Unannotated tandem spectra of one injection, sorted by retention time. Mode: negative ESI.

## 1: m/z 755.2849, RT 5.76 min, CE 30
   Product m/z      Abundance
=============================
       339.329              6
       293.180            100
       279.234             11
       105.851              4

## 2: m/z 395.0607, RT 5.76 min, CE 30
   Product m/z      Abundance
=============================
       224.892            100
       130.331             92

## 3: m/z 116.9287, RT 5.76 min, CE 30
   Product m/z      Abundance
=============================
       116.929            100
        99.926              2
        73.030              1

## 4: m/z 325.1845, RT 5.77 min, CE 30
   Product m/z      Abundance
=============================
       279.758            100
       239.336             98
        69.854             88
        67.037             94
        59.279             96

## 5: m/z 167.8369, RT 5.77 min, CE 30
   Product m/z      Abundance
=============================
       167.837             31
       132.868            100
       103.168              6
        89.857              6
        67.897              8

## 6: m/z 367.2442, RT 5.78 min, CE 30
   Product m/z      Abundance
=============================
       349.114             26
       331.103             29
       305.123             43
       116.929            100
       102.979             16
       100.934             22
        72.044             14

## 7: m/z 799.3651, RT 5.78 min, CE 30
   Product m/z      Abundance
=============================
       742.537             13
       551.120             12
       397.225            100
       307.263             14
       303.979             13
       269.215             13
       168.043             46
       116.929             20

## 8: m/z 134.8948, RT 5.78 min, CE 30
   Product m/z      Abundance
=============================
       134.940              1
       134.922              1
       134.895            100
       134.867              8
       134.047              1

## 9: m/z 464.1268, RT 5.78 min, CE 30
   Product m/z      Abundance
=============================
        61.988            100

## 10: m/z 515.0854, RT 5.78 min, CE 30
   Product m/z      Abundance
=============================
       469.212              3
       461.099             23
       348.011             11
       347.012            100

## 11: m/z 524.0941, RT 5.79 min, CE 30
   Product m/z      Abundance
=============================
       392.236             10
       391.234             32
       322.704              6
        61.988            100

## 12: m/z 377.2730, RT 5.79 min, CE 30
   Product m/z      Abundance
=============================
       341.121             25
       333.245            100
       116.928             27
        65.967             20

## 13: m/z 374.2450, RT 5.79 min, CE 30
   Product m/z      Abundance
=============================
       374.245            100

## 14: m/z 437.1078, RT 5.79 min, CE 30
   Product m/z      Abundance
=============================
       401.133              8
       270.035              7
       269.071              3
       269.034            100
       120.960             19
        61.988             53

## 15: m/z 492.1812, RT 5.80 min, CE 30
   Product m/z      Abundance
=============================
       485.062              9
       434.266             52
       433.262            100
       224.062              8
       200.244             10
       116.929             26
       106.854              9

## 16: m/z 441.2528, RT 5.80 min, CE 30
   Product m/z      Abundance
=============================
       441.253            100
        96.960              3

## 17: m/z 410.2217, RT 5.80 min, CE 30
   Product m/z      Abundance
=============================
       392.238             47
       391.235             48
       325.185             19
       152.996            100
        78.960             19

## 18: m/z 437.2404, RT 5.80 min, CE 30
   Product m/z      Abundance
=============================
       329.910              6
       270.035             11
       269.034            100
       120.961             11
        61.988             54

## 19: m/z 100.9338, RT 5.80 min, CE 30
   Product m/z      Abundance
=============================
       100.934            100
        73.030              2

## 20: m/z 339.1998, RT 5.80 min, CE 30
   Product m/z      Abundance
=============================
       339.200            100
       295.727              1
       194.851              2
       143.931              1
        60.039              1

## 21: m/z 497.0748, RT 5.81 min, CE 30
   Product m/z      Abundance
=============================
       479.108              3
       462.101             18
       461.099            100
       461.015              3
       347.012              4
       274.883              6
        94.981              4
        61.989              4

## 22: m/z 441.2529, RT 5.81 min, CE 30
   Product m/z      Abundance
=============================
       441.253            100
       203.026              1
       147.040              1
        98.008              1
        96.960              6

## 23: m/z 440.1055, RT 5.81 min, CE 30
   Product m/z      Abundance
=============================
       313.013             34
       271.031             43
       270.037             57
       269.035            100
       214.763             34
        96.960             76

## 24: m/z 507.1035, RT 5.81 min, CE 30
   Product m/z      Abundance
=============================
       462.100             14
       461.098            100
       388.987              6
       333.854              5
       329.006              7
       117.151              5

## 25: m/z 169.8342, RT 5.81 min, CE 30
   Product m/z      Abundance
=============================
       169.835             43
       134.866            100
       132.868             36
       125.025             26
        56.916              6

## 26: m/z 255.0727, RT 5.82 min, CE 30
   Product m/z      Abundance
=============================
       112.717             88
        59.468            100

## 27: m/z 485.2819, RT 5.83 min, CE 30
   Product m/z      Abundance
=============================
       485.283            100
        96.960              1
        53.921              4

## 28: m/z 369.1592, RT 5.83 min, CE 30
   Product m/z      Abundance
=============================
       323.332            100
       323.156             11
       168.989             53
       116.929             19
        55.936              7

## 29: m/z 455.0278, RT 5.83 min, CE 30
   Product m/z      Abundance
=============================
       409.247             91
       391.235            100
       374.210              7
       261.056              7
       234.048              8
       175.964              8

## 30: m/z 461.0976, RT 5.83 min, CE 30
   Product m/z      Abundance
=============================
       461.098            100
       443.090             14
       431.047              6
       347.012             13
       329.002             28
       239.197              7
        70.004              5
        55.905              6

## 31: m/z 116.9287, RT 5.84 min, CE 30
   Product m/z      Abundance
=============================
       116.929            100
        99.926              2

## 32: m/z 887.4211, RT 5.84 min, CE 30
   Product m/z      Abundance
=============================
       486.287              9
       485.283            100

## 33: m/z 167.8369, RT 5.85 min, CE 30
   Product m/z      Abundance
=============================
       167.837             30
       132.868            100
       129.802              6
        99.207              5
        67.084              6

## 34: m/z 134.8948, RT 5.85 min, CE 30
   Product m/z      Abundance
=============================
       134.939              1
       134.922              1
       134.895            100
       134.867              8
       134.048              1

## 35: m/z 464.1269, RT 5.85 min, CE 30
   Product m/z      Abundance
=============================
        61.988            100

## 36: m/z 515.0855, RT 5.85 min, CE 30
   Product m/z      Abundance
=============================
       462.104              3
       461.098             23
       348.011              8
       347.012            100

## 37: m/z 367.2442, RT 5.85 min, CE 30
   Product m/z      Abundance
=============================
       171.323             97
       163.284             75
       149.080             78
        81.854            100
        75.973             73
        73.223             80

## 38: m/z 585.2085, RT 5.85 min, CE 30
   Product m/z      Abundance
=============================
       585.208            100
       567.196             12
       539.207             14
       499.259             14
       383.211              3
       180.890              7
       126.856              3
        65.024              5
        61.989              6

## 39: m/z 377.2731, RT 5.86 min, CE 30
   Product m/z      Abundance
=============================
       124.230             76
       111.952            100
        65.132             68
        55.665             72
        51.282             95

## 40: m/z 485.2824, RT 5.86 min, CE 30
   Product m/z      Abundance
=============================
       441.555             30
       338.548             31
       214.843             25
       186.449             26
       128.646             26
       117.153             28
        54.144             77
        54.033            100

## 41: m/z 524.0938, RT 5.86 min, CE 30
   Product m/z      Abundance
=============================
       392.236             12
       391.235             50
        67.075              7
        61.988            100
        59.014              6

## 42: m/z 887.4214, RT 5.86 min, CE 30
   Product m/z      Abundance
=============================
       797.491              4
       487.290             16
       486.286             80
       486.197              3
       485.283            100
       116.928              4

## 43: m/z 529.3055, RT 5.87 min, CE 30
   Product m/z      Abundance
=============================
       529.306            100
       511.169              1
       461.097              1
        96.960              2
        61.988              1

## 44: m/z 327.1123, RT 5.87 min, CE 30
   Product m/z      Abundance
=============================
       281.292             98
       270.958            100
       254.307             81
       126.958             75

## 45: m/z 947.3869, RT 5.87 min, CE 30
   Product m/z      Abundance
=============================
       486.286             14
       485.283            100
       485.192              5
       116.928              3

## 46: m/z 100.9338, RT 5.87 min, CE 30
   Product m/z      Abundance
=============================
       100.934            100
        73.030              1
        59.014              1

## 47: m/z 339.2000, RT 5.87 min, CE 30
   Product m/z      Abundance
=============================
       339.322              2
       339.200            100

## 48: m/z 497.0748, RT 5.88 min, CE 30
   Product m/z      Abundance
=============================
       462.099             15
       461.098            100
       461.015              3
       347.014              5
       329.001              4
       274.881              4
       269.251              6
        94.981              3

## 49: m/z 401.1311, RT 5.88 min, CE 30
   Product m/z      Abundance
=============================
       270.035              7
       269.034            100
       251.023              5

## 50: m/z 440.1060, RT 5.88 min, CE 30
   Product m/z      Abundance
=============================
       376.168             40
       375.166             51
       270.035             36
       269.034            100
       211.989             49
       146.085             35
        86.070             34

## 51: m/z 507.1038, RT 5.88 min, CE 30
   Product m/z      Abundance
=============================
       462.101             16
       461.099            100
       329.001              8
       198.763              4
        94.100              4

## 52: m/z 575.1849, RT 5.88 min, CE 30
   Product m/z      Abundance
=============================
       575.181              7
       461.890              7
       406.979             20
       389.967             15
       388.967             65
       290.718              8
       275.881              9
       274.881            100
       173.046             45

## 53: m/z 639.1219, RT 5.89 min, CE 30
   Product m/z      Abundance
=============================
       469.210             54
       453.071             61
       433.067             94
       413.060            100
       353.045             60
       213.806             36
       208.236             39
       116.929             53
       102.924             37

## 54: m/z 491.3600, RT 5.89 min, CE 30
   Product m/z      Abundance
=============================
       434.265             13
       433.263            100
       400.474              6
       267.318              5
       196.173              7
       146.959              5

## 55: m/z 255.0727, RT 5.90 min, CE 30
   Product m/z      Abundance
=============================
       226.081             96
       178.893             92
        63.987            100
        53.968             91

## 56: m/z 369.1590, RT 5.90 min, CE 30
   Product m/z      Abundance
=============================
       323.333            100
       168.989             49
       133.051             11
       116.929              8

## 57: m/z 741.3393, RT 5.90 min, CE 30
   Product m/z      Abundance
=============================
       340.203              5
       339.200            100
       279.235              5

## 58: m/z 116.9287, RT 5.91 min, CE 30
   Product m/z      Abundance
=============================
       116.929            100
        99.926              2

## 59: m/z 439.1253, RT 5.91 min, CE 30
   Product m/z      Abundance
=============================
       439.126            100
       376.165              5
       375.165             77
       271.033              6
       270.036              8
       269.034             30
       176.145              4
        99.926              7

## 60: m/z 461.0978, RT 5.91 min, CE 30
   Product m/z      Abundance
=============================
       461.099            100
       443.093              9
       347.013             15
       329.001             30
       310.993              7
       301.831              6
       176.839              6
       173.188              5
        92.969              5

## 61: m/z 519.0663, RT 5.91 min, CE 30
   Product m/z      Abundance
=============================
       464.100              9
       463.099             24
       462.102             14
       461.099              7
       351.011             20
       350.011             28
       349.011            100
       348.011             57
       347.011             35
       116.929             38

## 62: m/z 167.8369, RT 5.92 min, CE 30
   Product m/z      Abundance
=============================
       167.838             24
       149.058              6
       147.418              5
       132.868            100
       114.616              5
       111.407              5
        81.475              5
        63.604              5
        58.865              5
        44.535              5

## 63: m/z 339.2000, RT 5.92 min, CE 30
   Product m/z      Abundance
=============================
       328.385              5
       307.960              4
       283.265            100
       156.820              4

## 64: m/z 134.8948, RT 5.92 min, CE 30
   Product m/z      Abundance
=============================
       134.939              1
       134.922              1
       134.916              1
       134.895            100
       134.867              7
       134.048              1

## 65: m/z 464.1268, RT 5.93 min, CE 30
   Product m/z      Abundance
=============================
        61.988            100

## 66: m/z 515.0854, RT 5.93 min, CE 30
   Product m/z      Abundance
=============================
       469.212              3
       461.099             27
       348.013             11
       347.011            100

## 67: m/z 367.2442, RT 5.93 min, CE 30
   Product m/z      Abundance
=============================
       346.035             93
       339.113            100
       185.773             91
       163.211             80
       109.121            100
       106.943             88
        77.034             87

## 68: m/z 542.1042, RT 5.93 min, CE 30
   Product m/z      Abundance
=============================
       239.287             11
       195.918             10
       161.107             10
       128.053             10
        61.988            100

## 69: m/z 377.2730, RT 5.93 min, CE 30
   Product m/z      Abundance
=============================
       110.582             83
       109.724             85
        82.439             75
        60.751            100
        54.391             80

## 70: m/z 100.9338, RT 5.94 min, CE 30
   Product m/z      Abundance
=============================
       100.934            100
        73.030              1

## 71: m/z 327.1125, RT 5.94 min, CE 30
   Product m/z      Abundance
=============================
       281.286            100
        87.296            100
        72.887             98

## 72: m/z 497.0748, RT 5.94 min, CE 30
   Product m/z      Abundance
=============================
       462.099             15
       461.099            100
       461.015              3
       347.012              4
       274.882              5
       100.933              4
        94.981              6

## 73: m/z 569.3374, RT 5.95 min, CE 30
   Product m/z      Abundance
=============================
       523.334              4
       499.725              4
       392.237             10
       391.234            100
       173.211              4
       134.966              4
        61.988              9
        61.063              3

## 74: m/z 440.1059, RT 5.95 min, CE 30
   Product m/z      Abundance
=============================
       401.143             13
       376.166             35
       375.162             51
       271.031             52
       270.034             50
       269.034            100
       223.170             10
       134.994             10

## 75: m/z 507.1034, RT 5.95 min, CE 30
   Product m/z      Abundance
=============================
       462.099             11
       461.099            100
       347.015              5
       329.001              5
       251.294              4
       117.090              4
       117.025              4
       116.865              4

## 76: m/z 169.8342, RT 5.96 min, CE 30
   Product m/z      Abundance
=============================
       169.834             30
       134.866            100
       132.868             32
       125.025             15
        93.965              5
        57.026              5

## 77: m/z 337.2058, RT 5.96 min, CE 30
   Product m/z      Abundance
=============================
       337.206            100
        96.960              4

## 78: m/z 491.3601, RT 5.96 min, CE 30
   Product m/z      Abundance
=============================
       434.266             16
       433.263            100
       320.950              4
       309.171              3
       297.836              4
       223.018              4
        52.917              4
        52.914              4

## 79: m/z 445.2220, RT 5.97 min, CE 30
   Product m/z      Abundance
=============================
       167.890             77
       147.840             78
       114.863            100
        56.999             83

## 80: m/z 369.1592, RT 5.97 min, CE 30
   Product m/z      Abundance
=============================
       323.333            100
       323.155             11
       282.253              6
       168.989             45
       100.850              6

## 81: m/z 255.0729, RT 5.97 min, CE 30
   Product m/z      Abundance
=============================
       223.770            100
        68.938             84
        65.976             92

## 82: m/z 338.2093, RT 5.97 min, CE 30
   Product m/z      Abundance
=============================
       338.209            100
       179.903              2
       164.182              2
        96.961             10

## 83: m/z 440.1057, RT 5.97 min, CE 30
   Product m/z      Abundance
=============================
        88.512             89
        84.587             89
        72.877             97
        69.570            100

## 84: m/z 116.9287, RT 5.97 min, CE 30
   Product m/z      Abundance
=============================
       116.929            100
        99.926              2
        73.030              1

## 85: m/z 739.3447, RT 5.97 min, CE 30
   Product m/z      Abundance
=============================
       672.365              6
       553.544              6
       338.207              6
       337.206            100
       279.233             11
        78.078              4

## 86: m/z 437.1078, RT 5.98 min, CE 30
   Product m/z      Abundance
=============================
       401.131              6
       270.035              6
       269.034            100
       180.890             12
       152.997              4
       116.929              8
       100.934              9

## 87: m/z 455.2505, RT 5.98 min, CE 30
   Product m/z      Abundance
=============================
       410.246              6
       409.245             88
       391.235            100

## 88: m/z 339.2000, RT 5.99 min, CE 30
   Product m/z      Abundance
=============================
       339.200            100
        96.960              1

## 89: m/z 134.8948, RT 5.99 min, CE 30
   Product m/z      Abundance
=============================
       134.895            100
        99.926              1

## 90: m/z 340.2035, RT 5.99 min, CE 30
   Product m/z      Abundance
=============================
       340.203            100
       283.264              2
       212.761              2
       118.141              2
        76.991              2
        58.998              2

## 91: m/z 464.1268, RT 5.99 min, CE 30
   Product m/z      Abundance
=============================
        61.988            100

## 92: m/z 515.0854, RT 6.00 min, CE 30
   Product m/z      Abundance
=============================
       469.213              5
       462.102              3
       461.098             21
       348.012              9
       347.011            100

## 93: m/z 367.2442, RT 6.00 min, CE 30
   Product m/z      Abundance
=============================
       134.555             90
       121.094            100
        72.744             77
        66.173             92

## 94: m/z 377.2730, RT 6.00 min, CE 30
   Product m/z      Abundance
=============================
       344.301             92
       286.404             91
       153.450             93
       105.152             87
        92.098             92
        73.855             89
        65.170            100
        64.019             97
        59.595             99
        54.843             93

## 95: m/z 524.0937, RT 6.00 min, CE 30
   Product m/z      Abundance
=============================
       469.215              6
       392.238             18
       391.235             51
       214.040              4
       152.996              5
        85.107              4
        61.988            100

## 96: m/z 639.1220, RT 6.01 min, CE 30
   Product m/z      Abundance
=============================
       581.004             60
       506.326             59
       469.213            100
       462.794             64
       453.071             50
       433.067             68
       413.064             60
       373.047             77
       116.929             93

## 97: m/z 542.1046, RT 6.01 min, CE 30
   Product m/z      Abundance
=============================
       295.581              8
       185.631              8
       160.904              9
       149.850              8
        80.760              7
        78.172              8
        61.989            100

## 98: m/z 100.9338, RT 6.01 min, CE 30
   Product m/z      Abundance
=============================
       100.934            100
        73.030              1
        59.014              1

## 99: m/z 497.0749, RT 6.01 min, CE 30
   Product m/z      Abundance
=============================
       462.104              9
       461.099            100
       363.341              7
       132.839              8

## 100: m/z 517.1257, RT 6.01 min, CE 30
   Product m/z      Abundance
=============================
       463.099             14
       461.100             15
       349.010             49
       348.014             24
       347.011            100
       266.011              4
       251.765              5
        66.032              5

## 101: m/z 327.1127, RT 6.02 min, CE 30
   Product m/z      Abundance
=============================
       259.970             97
       158.072             83
        86.701             84
        76.781            100
        59.737             92

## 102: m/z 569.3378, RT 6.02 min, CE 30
   Product m/z      Abundance
=============================
       392.237             12
       391.295              7
       391.235            100
       391.171              5
       150.839              4
       140.819              3
       138.080              4
       100.890              4
        61.989              5

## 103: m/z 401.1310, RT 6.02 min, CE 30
   Product m/z      Abundance
=============================
       270.035              7
       269.034            100
       251.023              5

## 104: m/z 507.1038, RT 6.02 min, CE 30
   Product m/z      Abundance
=============================
       462.100             17
       461.099            100
       329.003              5
       212.296              3
        75.714              4
        55.800              3

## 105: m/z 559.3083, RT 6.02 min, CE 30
   Product m/z      Abundance
=============================
       541.555            100
       337.403             92
       333.536             94
       138.328             93
       111.243             85
       107.924             92
        72.432             94
        59.276             94

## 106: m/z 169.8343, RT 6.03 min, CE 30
   Product m/z      Abundance
=============================
       169.835             37
       134.866            100
       132.869             31
       125.025             22
        41.060              5

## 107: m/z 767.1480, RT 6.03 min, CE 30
   Product m/z      Abundance
=============================
       599.046             22
       541.081             38
       521.074             27
       503.053             22
       490.089             19
       441.052             19
       353.343             68
       303.234            100
       283.265             60
       280.040             23

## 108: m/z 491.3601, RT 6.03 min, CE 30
   Product m/z      Abundance
=============================
       434.266             11
       433.264            100
       224.984              3

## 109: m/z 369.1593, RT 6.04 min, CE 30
   Product m/z      Abundance
=============================
       323.332            100
       323.156              6
       168.990             36
       116.929              6
        62.927              7
        59.014              6
        51.010              5

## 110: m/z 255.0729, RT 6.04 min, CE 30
   Product m/z      Abundance
=============================
       129.453             90
        90.131             90
        57.412            100
        52.893             99

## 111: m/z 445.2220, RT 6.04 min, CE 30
   Product m/z      Abundance
=============================
       428.224             79
       361.151             75
       360.156            100
       324.072             58
        51.937             60

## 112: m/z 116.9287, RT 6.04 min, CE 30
   Product m/z      Abundance
=============================
       116.929            100
        99.926              2

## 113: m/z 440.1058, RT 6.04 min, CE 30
   Product m/z      Abundance
=============================
       396.478             32
       320.929             31
       271.031             67
       270.035             62
       269.035            100
       231.152             31
       112.152             33
       104.948             31
        64.946             31
        60.904             31

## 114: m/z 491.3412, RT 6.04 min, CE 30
   Product m/z      Abundance
=============================
       434.266             12
       433.264            100

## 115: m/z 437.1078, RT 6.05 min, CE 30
   Product m/z      Abundance
=============================
       401.132              7
       270.037              7
       269.034            100

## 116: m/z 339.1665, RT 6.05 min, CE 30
   Product m/z      Abundance
=============================
       293.163            100
       275.155             36
       264.931             22
       139.917             21
        79.033             20

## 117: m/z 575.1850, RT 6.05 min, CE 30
   Product m/z      Abundance
=============================
       406.981             28
       388.969             65
       274.882             83
       173.046            100
       170.103             15
        98.101             14

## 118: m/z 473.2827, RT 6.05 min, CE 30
   Product m/z      Abundance
=============================
       473.284            100
       156.971              1
        62.043              1
        61.988              1

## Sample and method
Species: Chryseobacterium timonianum
Mass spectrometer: Thermo Orbitrap Exploris 120
This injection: strain: isolate G5; group: psychrophile; treatment: psychrophilic isolate inoculated, 6.5 C for 10 days; method: negative ion mode; material: sterilized milk culture; chromatography: Reversed phase; ACQUITY UPLC HSS T3 (150 x 2.1mm,1.8um)
Dataset: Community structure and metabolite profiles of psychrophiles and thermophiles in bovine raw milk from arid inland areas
